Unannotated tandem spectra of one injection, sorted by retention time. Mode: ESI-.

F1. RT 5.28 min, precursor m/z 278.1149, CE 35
#mz;RA
51.922;47.2
57.912;41.9
57.920;34.8
61.986;37.6
88.084;36.6
93.034;54.8
101.096;41.3
113.035;62.6
140.998;43.4
151.840;44.3
164.072;100.0
188.095;41.2
262.855;38.1

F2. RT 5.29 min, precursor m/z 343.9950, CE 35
#mz;RA
57.975;15.2
62.093;10.3
133.015;32.1
150.042;83.1
156.983;35.2
183.994;14.7
184.941;21.8
197.882;12.5
200.973;34.1
203.960;19.7
212.025;75.8
226.976;27.5
227.984;17.1
245.994;30.1
256.015;55.6
300.004;63.4
343.994;100.0

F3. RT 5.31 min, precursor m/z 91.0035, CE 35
#mz;RA
50.038;87.6
50.182;80.2
61.470;85.8
64.027;100.0
66.784;91.4
66.958;97.9

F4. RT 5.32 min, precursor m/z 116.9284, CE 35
#mz;RA
71.050;25.6
73.029;5.7
99.925;100.0
116.928;83.4

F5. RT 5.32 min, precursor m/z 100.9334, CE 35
#mz;RA
57.034;42.1
67.076;47.2
83.931;59.3
100.933;100.0

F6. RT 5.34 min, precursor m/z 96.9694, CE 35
#mz;RA
78.959;54.8
79.957;100.0

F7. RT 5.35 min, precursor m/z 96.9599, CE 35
#mz;RA
78.959;23.6
79.957;47.9
96.960;100.0

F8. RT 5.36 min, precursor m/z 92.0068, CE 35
#mz;RA
54.628;97.9
56.961;90.5
59.251;90.7
67.430;94.7
67.665;85.3
76.073;85.1
76.331;99.1
81.056;90.1
85.770;100.0
90.505;87.7

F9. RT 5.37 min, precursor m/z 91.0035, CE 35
#mz;RA
50.814;91.2
61.334;97.4
84.486;100.0
86.219;95.3

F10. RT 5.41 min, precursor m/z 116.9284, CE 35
#mz;RA
71.050;10.1
73.029;7.6
99.926;100.0
116.928;76.1

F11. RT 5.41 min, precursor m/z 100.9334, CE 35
#mz;RA
53.801;44.1
54.511;44.1
55.174;43.5
56.727;48.7
57.034;60.7
63.591;52.5
64.575;62.1
83.930;63.0
86.310;52.4
90.734;47.7
95.201;51.0
100.933;100.0

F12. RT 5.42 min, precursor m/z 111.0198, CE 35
#mz;RA
51.032;13.7
55.958;12.6
70.988;11.8
79.957;20.8
103.011;12.3
111.020;100.0

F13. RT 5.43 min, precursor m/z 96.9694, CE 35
#mz;RA
78.959;57.5
79.957;100.0

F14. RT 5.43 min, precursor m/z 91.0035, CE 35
#mz;RA
51.016;82.8
53.636;84.9
57.322;93.4
61.049;100.0
62.923;75.0
67.131;85.6

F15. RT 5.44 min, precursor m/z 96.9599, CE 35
#mz;RA
78.959;26.8
79.957;46.1
96.960;100.0

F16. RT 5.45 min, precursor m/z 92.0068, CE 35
#mz;RA
53.635;81.6
64.019;91.7
65.795;100.0
74.370;96.1
83.892;81.2
84.402;93.5
89.695;87.6

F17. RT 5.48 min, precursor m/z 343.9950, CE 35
#mz;RA
50.956;7.0
53.007;7.1
133.015;29.3
141.959;14.9
150.042;100.0
156.983;10.2
184.942;19.6
185.132;8.5
185.884;8.6
200.973;26.4
203.960;19.2
212.025;49.0
226.976;17.5
227.984;14.8
245.994;16.9
256.016;37.6
293.155;9.1
300.005;47.7
312.740;8.3
343.995;58.4

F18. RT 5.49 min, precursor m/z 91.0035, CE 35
#mz;RA
50.555;80.1
58.746;82.3
58.776;76.7
58.827;87.8
63.475;91.8
83.235;100.0
84.016;86.5

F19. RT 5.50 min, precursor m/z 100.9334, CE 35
#mz;RA
57.034;66.4
57.680;37.5
59.713;61.2
64.166;46.8
69.712;38.3
71.317;43.2
81.047;37.2
100.933;100.0

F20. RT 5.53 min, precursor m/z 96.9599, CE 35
#mz;RA
78.959;31.5
79.957;53.6
96.960;100.0

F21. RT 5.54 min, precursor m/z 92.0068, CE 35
#mz;RA
61.493;79.3
63.667;83.9
70.065;91.7
75.087;90.6
80.588;99.0
83.203;97.3
86.244;100.0

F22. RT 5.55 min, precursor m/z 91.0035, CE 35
#mz;RA
54.889;88.0
57.037;92.6
59.859;90.6
66.310;74.1
74.336;82.0
77.207;100.0
78.055;91.7

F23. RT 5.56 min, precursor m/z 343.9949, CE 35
#mz;RA
70.996;9.6
106.898;9.7
107.941;14.4
132.928;8.5
133.015;34.2
141.959;9.2
142.967;12.1
150.042;100.0
156.983;14.6
184.941;18.5
189.829;8.5
200.973;26.0
203.960;17.3
212.025;47.3
226.976;25.4
227.983;13.5
237.086;8.1
245.994;24.0
256.015;36.0
274.025;8.6
300.005;50.8
343.995;57.5

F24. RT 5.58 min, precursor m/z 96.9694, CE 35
#mz;RA
78.959;50.6
79.957;100.0

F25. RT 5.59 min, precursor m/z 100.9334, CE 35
#mz;RA
60.070;54.1
65.012;45.4
83.931;85.4
99.082;38.6
100.933;100.0

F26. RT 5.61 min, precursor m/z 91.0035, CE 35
#mz;RA
54.090;89.2
56.146;84.0
67.564;100.0
79.524;77.6

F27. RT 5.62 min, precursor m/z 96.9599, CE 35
#mz;RA
78.959;24.7
79.957;45.4
96.960;100.0

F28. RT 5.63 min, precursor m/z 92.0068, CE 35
#mz;RA
51.489;82.7
57.957;100.0
63.059;81.3
89.345;79.3

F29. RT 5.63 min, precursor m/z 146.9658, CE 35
#mz;RA
61.988;100.0
102.932;5.4

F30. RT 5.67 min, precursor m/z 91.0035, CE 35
#mz;RA
55.776;84.1
56.928;87.8
58.781;100.0
65.045;89.9
67.005;94.3
77.235;94.6

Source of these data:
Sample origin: Homo sapiens
Instrument: Thermo Fusion Tribrid Orbitrap
Material: colon biopsy
Treatment: after FMT-AID
Clinical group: ulcerative colitis
This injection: factor: Post-FMT; sample source: Biopsy
Study: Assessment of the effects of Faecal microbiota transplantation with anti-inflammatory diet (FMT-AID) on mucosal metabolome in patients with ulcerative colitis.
